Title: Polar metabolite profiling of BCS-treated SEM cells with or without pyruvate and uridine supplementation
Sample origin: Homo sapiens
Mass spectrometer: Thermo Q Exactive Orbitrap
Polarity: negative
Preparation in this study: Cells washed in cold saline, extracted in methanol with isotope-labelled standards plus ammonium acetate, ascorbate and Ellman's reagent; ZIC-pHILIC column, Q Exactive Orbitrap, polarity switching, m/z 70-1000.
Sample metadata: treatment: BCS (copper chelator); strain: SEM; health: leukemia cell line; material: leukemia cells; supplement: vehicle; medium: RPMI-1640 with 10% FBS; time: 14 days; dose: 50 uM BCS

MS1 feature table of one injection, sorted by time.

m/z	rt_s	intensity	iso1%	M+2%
363.037	732	1.7e5	13	-
415.955	732	1.1e5	-	-
93.019	732	7.2e4	-	-
249.170	732	6.8e4	-	-
351.057	733	2.5e5	12	-
290.967	733	1.7e5	-	-
111.009	733	1.0e6	-	-
207.015	733	3.5e5	-	-
163.025	733	2.1e5	-	-
135.945	733	9.1e4	-	-
437.924	733	7.6e4	-	-
141.092	733	7.0e4	-	-
371.975	733	6.3e4	-	-
115.040	735	2.6e5	-	-
98.967	735	1.3e5	-	-
294.993	735	1.1e5	-	-
129.030	735	9.7e4	-	-
474.897	735	8.8e4	-	-
109.040	735	7.4e4	-	-
372.971	736	2.6e5	-	-
118.041	736	8.8e4	-	-
221.964	736	6.5e4	-	-
125.002	738	5.8e5	-	-
338.989	738	5.8e5	9	-
124.994	738	3.4e5	-	-
440.945	738	1.1e5	8	-
144.111	738	9.8e4	-	-
566.082	738	7.0e4	-	-
257.239	738	6.2e4	-	-
253.944	738	6.0e4	-	-
639.940	739	1.8e5	-	-
409.074	739	1.2e5	-	-
275.964	740	1.2e5	-	-
197.999	741	1.2e6	-	-
135.986	741	8.1e5	-	-
197.971	741	6.5e5	-	-
168.984	741	6.1e5	-	-
219.968	741	5.6e5	-	-
215.977	741	3.3e5	-	-
233.154	741	2.7e5	-	-
198.008	741	2.6e5	-	-
109.007	741	2.4e5	-	-
284.267	741	1.7e5	-	-
333.046	741	1.6e5	-	-
249.150	741	1.4e5	-	-
235.942	741	1.3e5	-	-
317.946	741	1.3e5	-	-
245.039	741	1.3e5	-	-
362.992	741	9.3e4	-	-
400.977	741	7.8e4	-	-
197.914	742	1.3e6	-	-
136.994	742	9.6e5	-	-
198.058	742	7.6e5	-	-
138.986	742	5.9e5	-	-
124.994	742	5.8e5	-	-
197.960	742	4.1e5	-	-
604.070	742	3.3e5	33	-
167.989	742	2.9e5	-	-
98.490	742	2.6e5	-	-
129.056	742	2.2e5	-	-
125.007	742	1.9e5	-	-
460.900	742	1.9e5	10	-
236.997	742	1.7e5	-	-
98.967	742	1.3e5	-	-
277.056	742	1.0e5	-	-
464.989	742	9.6e4	-	-
247.009	744	4.1e5	-	-
540.854	744	9.8e4	-	-
430.006	744	9.2e4	-	-
402.012	744	8.7e4	-	-
481.977	745	6.4e5	-	-
154.996	745	6.1e5	-	-
107.991	745	4.3e5	-	-
139.994	745	3.5e5	-	-
198.008	745	3.2e5	-	-
154.047	745	2.9e5	-	-
96.004	745	2.5e5	-	-
368.999	745	1.7e5	-	-
396.001	745	1.2e5	-	-
198.061	747	1.3e6	-	-
278.998	747	9.5e4	-	-
539.855	747	8.1e4	-	-
366.970	747	7.4e4	-	-
360.970	747	7.2e4	-	-
381.048	748	3.7e5	-	-
182.009	748	2.0e5	-	-
198.013	748	2.0e5	-	-
251.469	748	2.0e5	-	-
286.919	748	1.9e5	-	-
153.946	748	1.7e5	-	-
170.995	748	1.5e5	-	-
241.217	748	1.1e5	-	-
409.043	750	2.8e5	-	-
458.902	750	2.5e5	18	-
131.035	750	1.9e5	-	-
122.025	750	1.5e5	-	-
287.052	750	1.4e5	-	-
197.963	750	1.4e5	-	-
503.946	750	1.1e5	-	-
261.073	750	1.0e5	-	-
